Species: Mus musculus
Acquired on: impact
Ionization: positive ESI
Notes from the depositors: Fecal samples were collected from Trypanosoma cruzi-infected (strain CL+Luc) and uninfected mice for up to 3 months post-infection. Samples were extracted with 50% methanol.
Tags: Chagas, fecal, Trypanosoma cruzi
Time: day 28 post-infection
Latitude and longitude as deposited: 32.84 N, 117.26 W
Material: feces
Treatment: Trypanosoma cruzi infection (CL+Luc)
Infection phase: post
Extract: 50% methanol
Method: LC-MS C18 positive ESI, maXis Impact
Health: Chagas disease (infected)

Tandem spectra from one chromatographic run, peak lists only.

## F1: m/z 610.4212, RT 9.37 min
# TOP
117.097 389.254 447.295 505.342 563.377
# HIGH
115.081 175.139 177.117 313.201 371.244 380.251 391.230 410.260 439.282 497.326 507.318
# MID
331.212 381.239

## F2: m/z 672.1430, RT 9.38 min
# TOP
117.096 447.291 668.776
# HIGH
115.081 133.091 157.127 175.137 233.177 389.251 407.227 505.333 563.374 581.354 621.417 639.395 668.437 669.108 669.440

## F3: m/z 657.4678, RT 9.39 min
# TOP
117.096 175.138 447.295 654.433
# HIGH
87.050 89.066 99.086 115.081 133.092 157.127 233.178 389.256 505.340 563.380 621.423 653.413 654.097 654.768

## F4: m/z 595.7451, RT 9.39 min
# TOP
389.254 447.296
# HIGH
117.097 133.093 175.138 233.179 331.209 448.295 505.336 521.334 563.376
# MID
157.127 388.247 417.270 446.287 463.290 475.305 503.323

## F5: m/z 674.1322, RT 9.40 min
# TOP
389.250 447.292 505.334 563.377 621.417
# HIGH
99.086 117.097 133.092 157.127 175.138 233.179 349.186 476.299 534.343 639.395
# MID
331.211 371.244 448.294

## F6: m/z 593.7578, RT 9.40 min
# TOP
117.098 389.252 447.295 590.394 590.725
# HIGH
175.138 313.208 388.242 405.249 429.283 463.291 505.337 521.336 563.379 579.371 591.063 591.390 591.889

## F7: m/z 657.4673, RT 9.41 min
# TOP
117.096 389.252 447.296 505.337 563.378 654.099
# HIGH
99.087 133.091 157.127 175.138 233.179 421.244 512.328 537.327 595.367 621.419 653.411 654.432

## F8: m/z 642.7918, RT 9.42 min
# TOP
117.096 447.294 639.423
# HIGH
115.082 133.091 175.138 233.179 377.218 389.253 505.337 563.378 621.421 639.760 640.093 640.420
# MID
87.050 432.273 461.290

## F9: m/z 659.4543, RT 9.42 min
# TOP
117.096 389.254 447.295 505.336
# HIGH
115.080 133.091 157.127 175.138 313.204 363.203 396.245 425.266 448.300 454.286 512.329 563.376 621.419 653.413

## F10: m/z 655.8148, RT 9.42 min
# TOP
653.427 653.764
# HIGH
117.097 447.295 654.099
# MID
133.091 157.127 175.138 233.180 313.203 363.203 371.243 389.254 396.246 483.307 505.338 563.378 621.419

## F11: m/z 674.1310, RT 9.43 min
# TOP
117.097 389.250 447.292 505.331
# HIGH
99.086 133.091 157.127 175.138 233.180 331.211 349.185 380.249 534.342 563.375 621.417 639.399
# MID
418.256 476.802

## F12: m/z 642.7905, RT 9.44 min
# TOP
117.096 389.254 447.295 505.336 639.424
# HIGH
115.082 133.091 157.128 175.138 233.179 313.203 377.218 435.260 461.292 563.378 609.384 621.419 639.759

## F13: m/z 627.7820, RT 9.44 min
# TOP
117.096 447.295 505.336 624.751
# HIGH
99.087 115.080 133.091 157.128 175.138 233.181 389.255 391.233 563.380 565.360 621.421 623.399 624.411 625.086

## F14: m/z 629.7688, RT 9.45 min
# TOP
117.097 389.254 447.297 505.336 563.378 627.909 628.160
# HIGH
99.087 133.092 175.138 233.180 313.203 405.250 410.261 468.302 565.360 621.418 623.400

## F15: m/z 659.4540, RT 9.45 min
# TOP
117.097 389.254 447.297 505.338 563.378 621.422
# HIGH
99.086 133.092 157.109 157.127 175.138 233.179 305.161 331.213 363.203 396.243 483.305 653.409

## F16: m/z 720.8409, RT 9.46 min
# TOP
117.097 717.139 717.475 717.807
# HIGH
133.092 157.126 175.139 718.144
# MID
89.066 99.086 115.081 177.118 233.180 447.292 505.333 563.375 621.419 718.486

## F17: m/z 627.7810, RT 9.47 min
# TOP
117.097 389.255 447.296 505.336 624.413 624.749
# HIGH
175.138 233.179 391.234 439.282 449.276 468.302 507.317 563.377 565.361 621.419 623.401 625.086

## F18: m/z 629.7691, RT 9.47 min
# TOP
117.096 389.255 447.295 505.337
# HIGH
175.137 313.203 391.232 409.270 410.260 439.280 449.275 468.300 497.324 563.378 565.365 621.418 623.402 628.162

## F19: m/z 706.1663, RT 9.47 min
# TOP
702.799 703.133
# HIGH
99.086 117.097 133.091 157.128 175.137 177.117 233.180 505.330 563.377 702.463 703.471
# MID
89.066 115.081 447.292 679.468 703.797

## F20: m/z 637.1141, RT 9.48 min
# TOP
117.098 389.253 447.296
# HIGH
87.050 99.087 157.128 175.138 313.202 331.213 409.269 505.335 563.380 621.418
# MID
115.082 133.091 467.313 614.750 634.756

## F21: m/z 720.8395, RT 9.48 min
# TOP
717.141 717.473 717.808
# HIGH
99.087 117.097 133.091 175.139 389.255 447.296 505.336 563.378 621.418 679.459
# MID
115.080 157.128 177.117 233.178 718.141

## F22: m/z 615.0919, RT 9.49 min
# TOP
615.083
# LOW
99.085 117.097 175.138 233.180 313.201 371.243 388.246 389.254 405.249 417.270 446.288 447.295 463.293 475.308 505.336 563.379 579.371

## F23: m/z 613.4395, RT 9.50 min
# TOP
117.097 389.256 447.295 505.339
# HIGH
175.137 313.204 388.246 405.248 417.269 446.292 521.332 563.380 579.374 610.075
# MID
157.126 331.214 409.269 463.292

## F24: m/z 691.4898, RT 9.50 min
# TOP
175.138 688.123 688.456
# HIGH
99.088 115.082 117.097 133.092 157.126 177.116 233.179 389.251 447.292 505.336 563.376 621.417 687.791 688.792
# MID
89.066

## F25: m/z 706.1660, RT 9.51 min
# TOP
117.097 175.139 702.799 703.133
# HIGH
115.081 133.092 233.180 389.254 447.296 505.337 563.376 621.422 679.460 702.465 703.467
# MID
157.127 625.374 683.417

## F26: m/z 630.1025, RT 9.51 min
# TOP
389.254 447.295
# HIGH
117.097 186.129 313.203 391.236 409.270 438.291 439.281 448.298 449.276 468.301 497.326 505.337 563.378 621.419 623.402 626.680

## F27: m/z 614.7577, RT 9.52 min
# TOP
447.295
# HIGH
117.096 313.204 389.254 405.249 417.268 446.289 463.290 505.338 563.381 579.371
# MID
175.138 331.214 347.208 388.247 475.308 504.332 521.331

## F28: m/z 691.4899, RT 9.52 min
# TOP
447.293 688.123
# HIGH
99.086 117.097 133.092 157.128 175.137 233.181 389.252 505.335 563.374 621.419 639.396 679.464 687.785 688.461 688.789
# MID
115.081

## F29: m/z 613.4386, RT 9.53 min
# TOP
389.252 447.294 505.337
# HIGH
117.097 175.139 331.212 405.248 417.267 446.287 463.291 521.334 563.381 610.073 610.407
# MID
115.081 533.348 579.373 611.393

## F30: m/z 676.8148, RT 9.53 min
# TOP
117.097 175.138 673.448 673.782 674.455
# HIGH
87.050 133.092 157.128 389.253 447.295 505.337 563.380 621.419 653.414 673.113 673.955 674.115 674.208
